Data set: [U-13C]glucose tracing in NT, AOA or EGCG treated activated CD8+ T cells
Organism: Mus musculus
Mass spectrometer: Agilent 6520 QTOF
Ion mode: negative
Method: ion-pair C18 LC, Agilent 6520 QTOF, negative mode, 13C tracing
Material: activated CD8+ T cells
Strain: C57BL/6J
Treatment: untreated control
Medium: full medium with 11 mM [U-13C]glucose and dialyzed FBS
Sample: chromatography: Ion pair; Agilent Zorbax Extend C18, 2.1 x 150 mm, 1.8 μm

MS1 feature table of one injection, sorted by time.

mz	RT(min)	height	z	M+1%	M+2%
264.993	1.41	2.0e3	-	-	-
423.008	1.41	2.0e3	-	-	-
393.004	1.41	1.9e3	-	-	-
359.002	1.41	1.9e3	-	-	-
330.998	1.41	1.8e3	-	-	-
244.998	1.41	1.8e3	-	-	-
437.011	1.41	1.8e3	-	-	-
333.005	1.41	1.8e3	-	-	-
234.997	1.41	1.8e3	-	-	-
395.000	1.41	1.8e3	-	-	-
321.006	1.41	1.8e3	-	-	-
451.010	1.41	1.7e3	-	-	-
289.004	1.41	1.7e3	-	-	-
327.005	1.41	1.7e3	-	-	-
317.005	1.41	1.6e3	-	-	-
335.006	1.41	1.6e3	-	-	-
329.004	1.41	1.6e3	-	-	-
431.008	1.41	1.5e3	-	-	-
443.010	1.41	1.5e3	-	-	-
483.013	1.41	1.5e3	-	-	-
191.005	1.41	1.5e3	-	-	-
487.014	1.41	1.5e3	-	-	-
425.009	1.41	1.4e3	-	-	-
441.003	1.41	1.4e3	-	-	-
399.009	1.41	1.4e3	-	-	-
194.996	1.41	1.3e3	-	-	-
477.015	1.41	1.2e3	-	-	-
507.013	1.41	1.2e3	-	-	-
499.013	1.41	1.2e3	-	-	-
323.008	1.41	2.6e3	-	-	-
355.012	1.41	2.4e3	-	-	-
391.005	1.41	2.1e3	-	-	-
318.998	1.41	2.0e3	-	-	-
455.009	1.41	1.8e3	-	-	-
453.006	1.41	1.7e3	-	-	-
383.007	1.41	1.7e3	-	-	-
473.007	1.41	1.6e3	-	-	-
433.010	1.41	1.6e3	-	-	-
411.008	1.41	1.6e3	-	-	-
407.005	1.41	1.6e3	-	-	-
427.007	1.41	1.6e3	-	-	-
435.008	1.41	1.5e3	-	-	-
457.009	1.41	1.5e3	-	-	-
236.995	1.41	1.4e3	-	-	-
501.017	1.41	1.4e3	-	-	-
465.010	1.41	1.3e3	-	-	-
311.003	1.41	1.3e3	-	-	-
517.012	1.41	1.3e3	-	-	-
309.001	1.41	2.4e3	-	-	-
234.005	1.41	2.1e3	-	-	-
363.005	1.41	2.1e3	-	-	-
346.179	1.41	2.1e3	-	-	-
413.006	1.41	1.8e3	-	-	-
401.009	1.41	1.8e3	-	-	-
389.005	1.41	1.7e3	-	-	-
469.013	1.41	1.6e3	-	-	-
421.008	1.41	1.6e3	-	-	-
441.009	1.41	1.5e3	-	-	-
385.006	1.41	1.5e3	-	-	-
280.994	1.41	1.5e3	-	-	-
449.010	1.41	1.5e3	-	-	-
409.005	1.41	1.5e3	-	-	-
347.002	1.41	1.4e3	-	-	-
505.010	1.41	1.4e3	-	-	-
260.994	1.41	1.4e3	-	-	-
531.008	1.41	1.3e3	-	-	-
511.012	1.41	1.2e3	-	-	-
292.998	1.41	1.2e3	-	-	-
513.015	1.41	1.2e3	-	-	-
361.002	1.42	3.1e3	-	-	-
351.005	1.42	2.0e3	-	-	-
369.006	1.42	1.8e3	-	-	-
379.005	1.42	1.7e3	-	-	-
381.004	1.42	1.7e3	-	-	-
349.005	1.42	1.5e3	-	-	-
397.011	1.42	1.5e3	-	-	-
467.009	1.42	1.4e3	-	-	-
463.013	1.42	1.4e3	-	-	-
489.007	1.42	1.3e3	-	-	-
533.022	1.42	1.3e3	-	-	-
529.016	1.42	1.2e3	-	-	-
100.946	1.42	4.6e3	-	-	-
363.002	1.42	2.1e3	-	-	-
171.103	1.44	1.7e3	-	-	-
187.095	1.44	1.3e3	-	-	-
255.233	1.45	3.3e3	-	-	-
341.271	1.45	1.3e3	-	-	-
105.991	1.46	1.9e3	-	-	-
313.239	1.47	2.5e3	1	23	-
185.082	1.48	4.4e3	1	9	-
269.213	1.49	1.9e3	-	-	-
380.999	1.49	1.4e3	-	-	-
249.974	1.49	3.3e3	-	-	-
346.871	1.50	1.9e3	-	-	-
449.012	1.50	1.8e3	-	-	-
348.869	1.50	1.7e3	-	-	-
497.020	1.50	1.3e3	-	-	-
264.999	1.50	2.1e3	-	-	-
349.003	1.50	1.8e3	-	-	-
389.006	1.50	1.8e3	-	-	-
